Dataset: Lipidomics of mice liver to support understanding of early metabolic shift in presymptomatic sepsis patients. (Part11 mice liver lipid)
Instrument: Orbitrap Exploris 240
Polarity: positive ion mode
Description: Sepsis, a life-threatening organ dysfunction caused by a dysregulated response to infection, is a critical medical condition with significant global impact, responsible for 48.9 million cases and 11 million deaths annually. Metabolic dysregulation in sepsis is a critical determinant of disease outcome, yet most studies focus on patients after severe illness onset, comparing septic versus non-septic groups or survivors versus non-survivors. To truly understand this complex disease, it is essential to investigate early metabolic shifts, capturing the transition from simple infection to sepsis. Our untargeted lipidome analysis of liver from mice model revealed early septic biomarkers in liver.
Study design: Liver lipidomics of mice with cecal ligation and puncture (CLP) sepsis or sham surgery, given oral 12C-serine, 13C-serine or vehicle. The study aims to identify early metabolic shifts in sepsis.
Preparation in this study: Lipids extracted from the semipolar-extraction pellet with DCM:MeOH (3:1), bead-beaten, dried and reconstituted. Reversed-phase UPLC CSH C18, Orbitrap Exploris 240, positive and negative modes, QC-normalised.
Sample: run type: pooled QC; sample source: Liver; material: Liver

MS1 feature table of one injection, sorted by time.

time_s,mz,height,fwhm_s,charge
436,802.041,2.1e6,9,-
437,740.522,1.3e6,10,-
437,1183.300,1.1e6,5,-
437,623.502,2.5e6,5,-
437,1185.344,1.1e6,8,-
438,792.518,2.5e6,7,2
438,410.761,1.2e6,10,-
438,227.450,1.2e6,8,-
438,1175.280,1.1e6,8,-
439,837.611,2.4e6,8,1
439,794.563,1.5e6,10,-
439,796.584,1.0e6,7,-
440,862.288,1.8e6,8,1
440,1185.843,8.3e5,4,-
441,704.524,1.7e6,11,-
441,728.523,9.8e5,8,-
441,802.474,2.1e6,10,-
441,1183.797,1.3e6,9,-
442,794.058,1.8e6,10,-
442,702.215,1.1e6,12,-
442,805.050,1.0e6,5,-
443,818.570,1.2e6,7,1
443,748.527,6.7e5,5,-
443,628.195,6.3e5,8,-
443,866.525,1.3e6,15,1
443,987.220,5.6e5,7,-
443,840.626,4.0e5,3,-
444,872.539,9.5e5,7,1
444,889.528,5.5e5,5,-
444,910.216,4.1e5,3,-
444,985.236,3.8e5,6,-
445,224.128,9.4e5,14,-
445,670.242,3.8e5,5,-
445,938.532,5.0e5,4,-
445,878.286,4.5e5,3,-
446,809.666,8.0e5,5,-
446,828.553,4.5e5,5,-
446,807.069,4.1e5,4,-
447,898.552,6.3e5,5,-
447,915.542,4.4e5,3,-
447,1063.218,3.7e5,3,-
448,788.233,1.9e6,6,-
448,906.314,9.7e5,8,-
448,892.538,8.5e5,6,1
448,445.120,4.8e5,5,-
448,857.184,4.8e6,5,1
448,873.160,4.3e6,5,1
448,846.541,3.5e6,8,1
448,864.229,1.7e6,5,-
448,866.236,1.3e6,5,1
448,518.493,5.5e5,3,-
449,878.242,2.9e6,5,1
449,839.197,2.6e6,6,1
449,789.233,1.6e6,5,1
449,893.259,9.5e5,3,-
449,355.070,6.4e5,5,-
449,914.290,4.9e5,3,-
449,300.145,4.8e5,7,-
449,629.195,4.1e5,6,-
450,828.488,9.3e5,4,-
450,912.204,5.7e5,3,-
450,557.456,4.7e5,4,-
450,202.400,3.6e5,5,-
450,686.219,4.7e6,8,1
450,705.591,3.9e6,8,1
450,848.543,1.2e6,5,-
450,801.162,1.1e6,3,-
450,749.534,9.4e5,5,-
451,798.532,1.6e6,4,-
451,536.504,8.7e5,5,-
451,841.199,8.5e5,3,-
451,202.149,6.5e5,5,-
452,766.562,2.3e6,8,-
452,831.657,1.7e6,4,-
452,863.564,1.0e6,5,-
452,880.590,3.2e6,7,1
452,371.102,8.8e5,9,-
453,700.575,1.7e6,6,-
454,780.514,6.7e5,7,-
455,1157.324,4.2e6,8,-
455,815.553,1.7e6,11,-
455,781.056,1.5e6,4,-
455,227.448,1.4e6,10,-
456,1149.345,4.8e6,7,-
456,1159.831,3.3e6,10,2
457,769.556,5.2e6,10,-
457,1157.829,3.0e6,8,-
457,1158.336,1.5e6,7,-
457,1156.321,4.2e6,9,2
457,398.762,3.8e6,8,2
457,833.584,2.3e6,7,-
457,811.539,1.8e6,8,-
458,778.048,5.0e6,9,2
458,1149.841,3.9e6,7,-
458,802.243,1.9e6,6,-
458,1182.829,1.8e6,8,-
458,803.249,1.7e6,5,-
458,227.452,1.3e6,11,-
459,1159.335,2.5e6,10,1
459,1190.822,1.9e6,5,2
